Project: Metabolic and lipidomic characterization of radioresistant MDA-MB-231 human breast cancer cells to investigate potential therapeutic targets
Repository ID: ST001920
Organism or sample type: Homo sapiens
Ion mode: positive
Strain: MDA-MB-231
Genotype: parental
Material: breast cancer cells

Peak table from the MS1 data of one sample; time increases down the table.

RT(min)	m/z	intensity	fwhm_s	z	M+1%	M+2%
1.79	623.2	1.5e4	3	-	-	-
1.79	824.1	1.5e4	3	-	-	-
1.79	733.5	3.0e4	2	-	-	-
1.79	785.7	2.8e4	5	-	-	-
1.79	563.4	2.3e4	1	-	-	-
1.79	1036.2	1.9e4	4	-	-	-
1.79	1035.9	1.9e4	9	-	-	-
1.79	843.0	1.7e4	2	-	-	-
1.80	562.8	2.3e4	3	-	-	-
1.80	607.4	1.8e4	7	-	-	-
1.80	1168.4	1.8e4	9	-	-	-
1.80	1034.0	1.7e4	5	-	-	-
1.80	825.2	1.7e4	9	-	-	-
1.80	591.3	1.7e4	4	-	-	-
1.80	1027.2	1.7e4	4	-	-	-
1.80	585.1	2.1e4	9	-	-	-
1.80	703.5	1.8e4	6	-	-	-
1.80	591.2	1.5e4	2	-	-	-
1.80	612.1	2.5e4	1	-	-	-
1.80	615.1	2.2e4	10	-	-	-
1.80	822.3	2.2e4	5	-	-	-
1.80	895.3	1.9e4	2	1	68	-
1.80	986.7	1.9e4	4	-	-	-
1.80	706.4	1.8e4	5	-	-	-
1.80	986.5	1.7e4	3	-	-	-
1.80	831.2	1.7e4	11	-	-	-
1.80	1055.0	1.6e4	6	-	-	-
1.80	774.7	2.4e4	9	1	57	-
1.80	686.0	1.8e4	8	-	-	-
1.80	641.7	1.8e4	2	-	-	-
1.80	640.0	1.6e4	12	-	-	-
1.80	792.4	1.6e4	3	-	-	-
1.80	719.4	1.6e4	6	-	-	-
1.80	792.4	1.5e4	8	-	-	-
1.80	794.5	2.2e4	2	1	79	-
1.80	564.2	1.8e4	9	-	-	-
1.80	707.4	1.7e4	8	-	-	-
1.80	623.9	1.5e4	5	-	-	-
1.81	734.5	3.0e4	8	-	-	-
1.81	1013.9	2.0e4	1	-	-	-
